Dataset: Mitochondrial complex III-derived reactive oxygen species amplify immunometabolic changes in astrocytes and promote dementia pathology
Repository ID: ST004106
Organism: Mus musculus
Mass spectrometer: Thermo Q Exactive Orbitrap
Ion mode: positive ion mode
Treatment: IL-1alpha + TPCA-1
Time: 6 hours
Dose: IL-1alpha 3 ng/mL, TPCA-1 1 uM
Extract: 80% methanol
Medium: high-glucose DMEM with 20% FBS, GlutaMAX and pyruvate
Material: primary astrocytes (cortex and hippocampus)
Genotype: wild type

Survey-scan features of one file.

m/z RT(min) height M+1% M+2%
112.087 11.19 1.2e5 - -
176.139 11.19 1.2e5 - -
529.112 11.19 1.2e5 - -
551.123 11.19 8.6e4 - -
330.059 11.19 8.0e4 - -
95.060 11.21 3.1e5 - -
366.143 11.21 2.5e5 - -
76.021 11.21 1.7e5 - -
433.112 11.21 1.6e5 - -
162.021 11.21 1.5e5 - -
463.125 11.21 1.2e5 - -
84.044 11.23 3.3e5 - -
336.139 11.23 1.1e5 - -
186.185 11.23 7.9e4 - -
820.213 11.25 3.0e5 40 31
798.239 11.25 2.5e5 39 -
450.157 11.25 1.4e5 - -
330.061 11.25 1.2e5 - -
557.130 11.25 6.9e4 - -
77.021 11.27 2.5e5 - -
218.113 11.27 1.4e5 - -
390.080 11.27 1.2e5 - -
371.086 11.27 9.7e4 - -
944.226 11.27 9.4e4 - -
275.110 11.27 9.3e4 - -
142.032 11.27 8.9e4 - -
761.586 11.27 8.3e4 - -
226.081 11.27 6.9e4 - -
213.141 11.27 6.3e4 - -
150.058 11.27 6.2e4 - -
412.112 11.27 6.2e4 - -
116.143 11.27 6.0e4 - -
161.117 11.27 5.6e4 - -
148.079 11.29 4.2e5 - -
307.082 11.29 3.6e5 - -
307.100 11.29 3.3e5 - -
326.107 11.29 2.6e5 - -
489.195 11.29 2.4e5 - -
74.060 11.29 2.1e5 - -
162.022 11.29 1.8e5 - -
291.064 11.29 1.5e5 - -
366.096 11.29 1.5e5 - -
493.164 11.29 7.5e4 - -
82.048 11.29 6.1e4 - -
99.074 11.29 5.6e4 - -
290.079 11.31 1.2e5 - -
922.255 11.31 1.1e5 - -
659.136 11.31 1.1e5 - -
386.112 11.31 8.4e4 - -
173.092 11.31 7.1e4 - -
653.129 11.31 5.3e4 - -
613.212 11.33 4.2e5 29 -
247.166 11.33 3.7e5 - -
519.178 11.33 2.8e5 - -
372.318 11.33 2.7e5 - -
334.124 11.33 1.5e5 - -
245.058 11.33 1.4e5 - -
386.068 11.33 9.7e4 - -
639.142 11.33 8.7e4 - -
76.020 11.33 7.5e4 - -
134.081 11.33 6.0e4 - -
136.076 11.33 6.0e4 - -
201.086 11.33 5.9e4 - -
97.076 11.33 5.6e4 - -
215.157 11.33 4.6e4 - -
635.194 11.35 1.8e5 34 -
511.177 11.35 9.8e4 - -
326.126 11.35 8.2e4 - -
731.603 11.35 6.1e4 - -
227.060 11.35 5.8e4 - -
490.198 11.35 5.8e4 - -
259.190 11.35 5.5e4 - -
183.061 11.37 2.7e5 - -
556.190 11.37 1.7e5 19 -
175.082 11.37 1.4e5 - -
177.087 11.37 1.1e5 - -
288.118 11.37 9.3e4 - -
405.197 11.37 8.8e4 - -
250.105 11.37 7.8e4 - -
312.177 11.37 7.0e4 - -
149.080 11.37 6.4e4 - -
186.052 11.37 5.3e4 - -
788.614 11.37 4.5e4 - -
477.113 11.39 4.3e5 32 18
148.051 11.39 2.6e5 - -
237.195 11.39 9.1e4 - -
454.155 11.39 8.0e4 - -
80.049 11.39 6.1e4 - -
275.171 11.41 2.3e5 - -
252.082 11.41 2.0e5 - -
344.085 11.41 2.0e5 - -
335.063 11.41 1.7e5 - -
353.107 11.41 1.2e5 - -
432.173 11.41 9.6e4 - -
289.161 11.41 8.1e4 - -
148.044 11.41 7.2e4 - -
345.105 11.41 6.3e4 - -
127.039 11.41 5.7e4 - -
131.034 11.43 3.1e5 - -
352.054 11.43 2.4e5 - -
339.064 11.43 2.1e5 - -
323.181 11.43 1.5e5 - -
157.074 11.43 1.4e5 - -
303.177 11.43 1.1e5 - -
499.094 11.43 1.1e5 - -
232.081 11.43 1.0e5 - -
207.081 11.43 8.4e4 - -
106.086 11.43 8.3e4 - -
418.129 11.43 8.2e4 - -
90.091 11.43 7.7e4 - -
172.152 11.43 5.9e4 - -
500.148 11.43 5.1e4 - -
304.100 11.45 2.3e5 12 -
295.113 11.45 2.0e5 - -
768.121 11.45 1.9e5 14 -
617.140 11.45 1.8e5 - -
189.087 11.45 1.7e5 - -
340.027 11.45 1.7e5 - -
170.096 11.45 1.7e5 - -
172.060 11.45 1.6e5 - -
464.135 11.45 1.0e5 - -
287.063 11.45 1.0e5 - -
415.059 11.45 9.8e4 - -
131.047 11.45 9.7e4 - -
206.048 11.45 8.8e4 - -
734.567 11.45 8.7e4 - -
165.113 11.45 8.7e4 - -
85.028 11.45 8.7e4 - -
142.086 11.45 6.1e4 - -
98.060 11.47 4.2e5 - -
595.157 11.47 3.3e5 24 9
170.042 11.47 2.4e5 - -
285.119 11.47 2.0e5 - -
124.024 11.47 1.7e5 - -
162.065 11.47 1.5e5 - -
230.050 11.47 1.5e5 - -
310.112 11.47 1.4e5 - -
274.103 11.47 8.7e4 - -
359.147 11.47 8.3e4 - -
260.074 11.47 8.3e4 - -
324.085 11.47 8.1e4 - -
284.032 11.47 6.9e4 - -
112.039 11.47 6.2e4 - -
125.082 11.47 6.0e4 - -
128.107 11.47 5.7e4 - -
151.061 11.47 5.2e4 - -
139.086 11.47 5.1e4 - -
148.068 11.49 4.4e5 - -
192.024 11.49 3.8e5 - -
234.144 11.49 1.8e5 - -
226.037 11.49 1.4e5 - -
353.094 11.49 9.7e4 - -
195.088 11.49 7.9e4 - -
265.111 11.49 7.4e4 - -
211.056 11.49 6.8e4 - -
703.573 11.49 6.4e4 - -
387.093 11.49 5.9e4 - -
126.022 11.51 2.4e5 - -
274.212 11.51 2.1e5 - -
290.170 11.51 2.0e5 - -
270.064 11.51 1.8e5 - -
166.054 11.51 1.7e5 - -
457.096 11.51 1.1e5 - -
414.160 11.51 9.4e4 - -
331.110 11.51 9.0e4 - -
218.149 11.51 8.3e4 - -
296.106 11.51 7.6e4 - -
180.086 11.51 7.3e4 - -
324.128 11.51 6.8e4 - -
194.048 11.51 5.8e4 - -
597.123 11.51 5.1e4 - -
166.051 11.53 4.1e5 - -
261.155 11.53 1.9e5 - -
365.103 11.53 1.6e5 - -
493.123 11.53 1.2e5 - -
168.032 11.53 1.1e5 - -
227.069 11.53 7.4e4 - -
429.075 11.53 7.4e4 - -
392.287 11.53 6.5e4 - -
167.081 11.53 5.7e4 - -
665.098 11.53 4.9e4 - -
493.107 11.53 4.1e4 - -
436.142 11.55 2.0e5 33 -
491.128 11.55 1.8e5 - -
353.080 11.55 1.3e5 - -
240.053 11.55 1.2e5 - -
367.123 11.55 1.2e5 - -
471.111 11.55 1.2e5 - -
639.121 11.55 8.6e4 - -
471.125 11.55 7.9e4 - -
213.142 11.55 6.8e4 - -
513.109 11.55 6.2e4 - -
326.030 11.55 5.9e4 - -
225.084 11.55 5.5e4 - -
730.235 11.55 5.4e4 - -
489.114 11.57 2.7e5 27 -
332.038 11.57 2.2e5 - -
323.144 11.57 1.9e5 - -
145.049 11.57 1.5e5 - -
197.164 11.57 1.3e5 - -
